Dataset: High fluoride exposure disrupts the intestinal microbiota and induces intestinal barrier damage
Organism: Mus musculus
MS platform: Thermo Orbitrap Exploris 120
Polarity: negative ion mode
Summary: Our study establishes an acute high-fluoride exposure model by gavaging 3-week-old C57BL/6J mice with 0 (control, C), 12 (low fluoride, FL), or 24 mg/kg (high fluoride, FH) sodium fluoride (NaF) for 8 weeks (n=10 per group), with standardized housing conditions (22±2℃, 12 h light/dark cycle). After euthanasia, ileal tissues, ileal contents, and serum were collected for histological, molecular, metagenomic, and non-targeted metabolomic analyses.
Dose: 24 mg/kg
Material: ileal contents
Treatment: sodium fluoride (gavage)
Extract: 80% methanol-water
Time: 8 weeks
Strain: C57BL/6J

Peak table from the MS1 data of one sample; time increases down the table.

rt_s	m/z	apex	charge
195	448.1388	6.3e5	1
196	451.1352	2.1e6	1
196	431.0825	5.5e5	1
196	425.0751	2.1e6	1
196	433.1753	1.3e6	1
196	261.1241	1.2e6	1
196	357.2135	7.5e5	-
196	337.1499	5.9e5	1
196	223.0643	5.4e5	-
196	87.0086	1.7e6	-
196	216.0874	1.0e6	1
196	298.1767	7.5e5	1
196	409.1706	6.3e5	1
196	249.0798	6.6e5	1
196	248.0594	6.4e5	1
196	316.1508	6.1e5	-
196	255.0506	5.3e5	1
197	341.1821	3.0e6	1
197	428.2144	1.4e6	1
197	500.2354	1.2e6	1
197	369.1772	9.7e5	1
197	600.2626	2.1e6	1
197	275.1034	1.3e6	1
197	260.1500	1.3e6	1
197	857.2822	9.0e5	1
197	727.2348	6.1e5	1
197	263.1395	6.0e5	1
197	128.0351	9.7e5	-
197	315.0959	6.9e5	1
197	329.0903	6.2e5	-
197	356.1076	6.2e5	-
197	393.0378	6.0e5	-
197	363.1582	5.8e5	-
198	284.1611	4.0e6	1
198	617.2552	1.4e6	1
198	543.2410	1.0e6	1
198	269.1027	9.3e5	1
198	290.1141	9.9e5	1
198	370.1611	1.6e6	1
198	321.1007	1.4e6	1
198	554.2947	1.0e6	1
198	294.1266	8.9e5	-
198	779.3760	6.2e5	1
198	425.1418	5.9e5	1
198	356.1204	5.5e5	-
199	417.1031	2.9e6	1
199	316.1872	9.3e5	1
199	418.1719	7.0e5	1
199	425.1654	5.9e5	1
199	317.1248	5.3e5	1
199	137.0242	1.7e6	1
199	803.3426	1.6e6	1
199	284.1247	1.3e6	1
199	255.0329	9.4e5	1
199	519.2204	7.8e5	1
199	503.1779	1.9e6	1
199	472.2406	8.7e5	1
199	242.0489	8.5e5	1
199	138.0558	7.8e5	-
199	182.0456	6.1e5	-
199	499.2038	5.6e5	1
199	376.1541	5.1e5	1
199	365.1446	2.7e6	1
199	356.1454	1.8e6	1
199	389.1810	1.7e6	1
199	300.0179	9.4e5	1
199	447.0926	9.2e5	1
199	509.1341	9.1e5	1
199	265.0748	5.5e5	1
200	260.1037	1.9e6	1
200	554.2823	1.2e6	1
200	411.0740	9.8e5	1
200	483.2075	9.2e5	1
200	513.2673	7.0e5	1
200	447.1135	1.0e6	1
200	303.0175	5.6e5	1
200	401.0718	5.4e5	1
201	300.1924	9.5e5	1
201	387.1291	6.5e5	1
201	500.2718	6.0e5	1
201	220.0646	5.3e5	-
201	274.1192	7.3e5	-
201	233.0485	6.9e5	1
201	537.1818	9.2e5	1
201	269.0409	1.8e6	1
201	399.1877	6.6e5	1
201	385.2084	6.6e5	1
201	536.1450	5.1e5	1
202	242.0222	1.7e6	1
202	357.2135	5.8e5	1
202	585.2889	1.0e6	1
202	387.2240	5.6e5	1
202	370.1611	2.2e6	1
202	391.1233	2.0e6	1
202	467.0743	1.5e6	1
202	457.1930	8.2e5	1
203	494.0933	7.4e5	1
203	425.1016	2.3e6	1
203	286.1767	1.4e6	1
203	246.0979	1.2e6	1
203	275.0226	7.0e5	-
203	318.1092	6.1e5	1
203	335.1343	5.1e5	1
203	263.1396	1.2e6	1
203	584.2930	9.1e5	-
203	401.2396	8.6e5	1
203	431.0820	7.7e5	1
203	397.0986	6.2e5	-
203	628.3305	1.2e6	1
203	514.1562	8.0e5	1
204	230.1030	1.0e6	1
204	216.1237	7.1e5	1
204	569.1139	6.0e5	1
204	347.0435	5.8e5	-
204	333.0280	2.5e6	1
204	507.1138	1.6e6	1
204	356.1818	1.5e6	1
204	242.9964	1.3e6	1
204	188.0925	1.1e6	1
204	337.1499	9.4e5	1
204	461.1082	8.4e5	1
204	241.1190	7.3e5	1
204	421.1640	6.4e5	-
204	470.2613	2.7e6	1
204	433.2072	1.9e6	-
204	87.0086	1.7e6	-
204	471.2085	9.7e5	1
204	300.1924	8.5e5	1
204	186.0768	8.0e5	1
205	342.1185	6.7e5	1
205	253.1077	6.4e5	1
205	203.0921	5.7e5	-
205	350.1634	5.5e5	-
205	252.0873	3.7e6	1
205	402.1333	1.3e6	1
205	264.9842	8.4e5	-
205	300.1349	6.7e5	-
205	243.1710	3.5e6	1
205	555.2208	1.3e6	1
205	519.2438	1.2e6	1
205	582.2395	8.5e5	1
205	493.2295	8.4e5	1
205	450.1613	5.8e5	1
206	375.1302	1.3e6	1
206	828.9223	1.3e6	2
206	411.1068	7.3e5	1
206	703.2478	7.0e5	1
206	359.0796	6.8e5	1
206	255.0882	5.8e5	1
206	193.0502	5.4e5	-
206	358.1974	9.8e5	1
206	258.0978	7.5e5	-
206	665.2568	6.9e5	1
206	377.1382	6.8e5	1
206	376.1507	6.2e5	-
206	427.2182	6.1e5	1
206	509.0930	5.5e5	1
206	349.1131	2.1e6	1
206	415.1602	2.0e6	1
206	246.0979	1.3e6	1
206	544.1981	7.5e5	1
206	308.0982	6.8e5	-
206	769.3726	1.5e6	1
206	261.1240	1.3e6	1
206	434.2037	5.4e5	1
207	239.9968	1.6e6	1
207	655.3299	1.0e6	1
207	359.1691	6.5e5	1
207	245.0121	3.2e6	1
207	401.1562	5.9e5	-
207	371.0972	5.6e5	1
207	389.1809	4.0e6	1
207	323.1247	8.5e5	1
207	339.1109	6.0e5	1
208	587.2337	2.6e6	1
208	165.0189	1.8e6	1
208	461.1666	1.3e6	1
208	313.0559	1.3e6	1
208	517.2284	8.6e5	1
208	553.2051	1.1e6	1
208	580.2239	5.5e5	-
208	421.1625	5.5e5	1
208	425.1015	1.4e6	1
208	404.1913	1.2e6	-
208	672.3200	5.9e5	1
209	452.2181	2.1e6	1
209	431.0979	7.1e5	1
209	469.1919	6.8e5	1
209	243.1710	2.0e6	1
209	465.1261	8.9e5	1
209	302.1506	8.0e5	-
209	348.1476	1.1e6	1
209	409.0591	8.2e5	1
209	286.1290	5.4e5	-
210	565.2131	3.1e6	1
210	259.0753	1.1e6	1
210	178.0506	5.1e5	-
210	300.1348	2.1e6	-
210	330.2028	1.9e6	-
210	241.1077	1.4e6	-
210	321.1552	8.7e5	-
210	491.2657	7.5e5	1
210	537.2713	7.0e5	1
210	681.3354	5.9e5	1
210	321.1459	5.2e5	-
211	309.1007	2.1e6	1
211	397.1857	1.9e6	1
211	401.1813	1.4e6	1
211	292.0821	5.3e5	-
211	365.1809	1.8e6	1
211	679.2607	1.5e6	1
211	440.2509	7.7e5	1
211	580.2240	7.3e5	1
211	301.1392	7.1e5	-
211	228.1237	1.0e6	1
212	89.0242	3.4e6	-
212	708.1276	2.3e6	1
212	358.1761	1.6e6	1
212	877.2008	6.7e5	1
212	402.0053	6.6e5	-
212	900.3181	5.9e5	1
212	517.1000	6.9e5	-
212	314.0984	5.4e5	-
212	541.2640	1.3e6	1
212	239.0591	9.6e5	-
212	357.2133	7.7e5	-
212	281.1388	1.7e6	1
212	250.0716	1.2e6	1
212	399.1651	1.0e6	1
212	203.0921	7.9e5	-
212	483.0955	6.9e5	1
212	337.1497	5.3e5	-
212	737.2454	5.2e5	1
213	491.1222	2.6e6	1
213	943.2178	1.5e6	1
213	383.2289	6.8e5	-
213	279.0904	2.0e6	1
213	304.1142	7.4e5	-
213	689.2190	5.2e5	1
213	277.1552	1.5e6	1
213	510.0881	7.2e5	1
213	277.0956	6.5e5	-
213	458.2142	5.3e5	-
214	172.0976	3.3e6	1
214	483.0691	1.3e6	1
214	301.1397	6.7e5	-
214	216.0874	6.6e5	-
214	395.0794	5.1e5	1
214	247.0641	1.1e6	1
214	664.2940	8.9e5	2
214	157.0503	2.1e6	1
214	246.0978	9.8e5	-
214	365.0805	8.9e5	1
214	533.1288	6.9e5	1
214	222.0261	6.2e5	-
214	300.1922	5.3e5	1
214	366.1186	4.3e6	1
214	230.1394	1.3e6	1
215	436.2236	1.5e6	1
215	363.1078	1.3e6	-
215	292.0823	1.0e6	1
215	196.0070	9.3e5	1
215	280.0821	5.3e5	-
215	403.1601	2.2e6	1
215	435.1405	1.0e6	1
215	323.1163	6.5e5	1
215	319.1214	6.3e5	1
215	394.1533	5.5e5	-
215	287.1859	3.2e6	1
215	792.2440	1.9e6	1
215	305.1059	9.6e5	1
215	486.2562	1.6e6	1
215	418.2073	8.9e5	1
215	491.1761	7.4e5	1
215	320.1531	6.9e5	1
215	434.1029	6.9e5	1
216	401.1811	2.3e6	1
216	206.0819	8.9e5	1
216	365.1960	6.8e5	1
216	441.1766	5.2e5	-
216	421.1834	9.4e5	1
216	531.2080	5.2e5	1
217	186.1132	1.7e6	1
217	247.1183	1.4e6	1
217	361.0954	2.4e6	1
217	405.1582	1.1e6	-
217	277.1553	1.0e6	1
217	662.3209	9.2e5	1
217	213.9634	7.5e5	-
217	565.1194	1.8e6	1
217	403.1536	1.4e6	-
217	449.2022	1.2e6	1
217	229.1441	1.1e6	1
217	391.2085	5.7e5	1
218	535.1813	7.2e5	1
218	294.0978	2.0e6	1
218	340.1505	5.3e5	-
219	239.0921	3.5e6	1
219	647.3037	2.5e6	-
219	335.1247	1.4e6	1
219	239.0591	1.1e6	1
219	549.2543	7.3e5	1
219	481.2440	7.1e5	1
219	241.1077	2.6e6	1
219	230.1030	1.5e6	1
219	535.1087	1.3e6	1
219	565.1916	9.9e5	1
219	685.2991	9.3e5	2
219	364.9965	7.5e5	-
219	285.1702	6.6e5	-
219	399.1654	5.9e5	-
219	609.1454	5.2e5	1
219	679.2988	2.0e6	2
219	347.1341	1.1e6	1
219	275.1033	1.0e6	1
219	192.0662	1.0e6	1
219	402.1583	7.2e5	-
219	433.1134	5.8e5	1
219	633.2944	5.4e5	1
219	362.1634	5.2e5	1
219	409.0590	5.0e5	1
219	338.1716	1.5e6	1
219	387.0924	1.4e6	1
219	316.1661	6.8e5	-
220	467.1665	1.8e6	1
220	516.2626	7.0e5	1
220	380.1740	6.1e5	1
220	514.2838	3.3e6	1
220	648.3025	1.4e6	2
220	217.1077	9.2e5	-
220	317.1236	2.3e6	1
220	671.3013	1.7e6	2
220	283.0823	7.1e5	1
220	317.1599	5.6e5	-
221	131.0711	3.6e6	1
221	321.1008	2.7e6	1
221	601.2982	1.5e6	1
221	364.1788	1.2e6	1
221	237.0798	1.0e6	-
221	433.2437	1.0e6	1
221	502.2287	7.2e5	1
221	259.1546	6.3e5	-
221	339.1110	5.7e5	-
221	508.2215	5.2e5	1
221	261.1339	1.7e6	1
221	340.1870	1.4e6	1
221	518.2040	1.1e6	1
221	227.1285	1.0e6	1
221	401.1811	1.0e6	1
221	160.8417	6.0e5	-
221	392.1376	4.2e6	1
221	417.1183	1.0e6	1
221	580.4319	2.1e6	1
221	172.0976	1.7e6	1
221	121.0292	6.0e5	-
221	379.1424	5.5e5	-
222	253.1077	4.3e6	1
222	244.0043	5.6e5	2
222	241.1077	2.8e6	-
223	379.0121	3.3e6	1
223	241.0713	6.3e5	-
223	206.0819	3.2e6	1
223	349.1496	2.3e6	1
223	533.0929	9.7e5	1
223	285.0400	7.2e5	-
223	320.1168	5.8e5	-
223	489.1035	5.3e5	1
223	242.1394	3.0e6	1
223	493.0980	6.1e5	1
223	316.1661	5.3e5	-
223	525.2701	8.6e5	1
223	307.0852	8.3e5	-
224	641.2907	1.6e6	2
224	685.2991	7.1e5	2
224	494.0931	2.4e6	1
224	173.0816	2.3e6	1
224	399.1654	1.4e6	1
224	568.3879	9.9e5	-
224	681.3187	5.9e5	1
224	383.0797	5.9e5	-
224	467.0743	3.8e6	1
224	431.0975	2.2e6	1
224	269.0450	1.3e6	1
224	202.1081	1.1e6	-
224	383.1703	9.5e5	1
224	909.2080	7.6e5	1
224	262.1114	7.3e5	-
224	214.1081	5.1e5	-
225	404.2185	5.7e5	-
225	293.1059	5.5e5	1
225	273.1339	5.3e5	-
225	547.2386	1.7e6	1
225	379.2116	1.0e6	1
225	669.2750	9.5e5	1
225	417.2120	7.7e5	1
225	485.2748	7.0e5	1
225	560.2653	1.5e6	2
225	439.2695	1.4e6	1
225	231.0771	1.3e6	1
225	516.2625	7.9e5	1
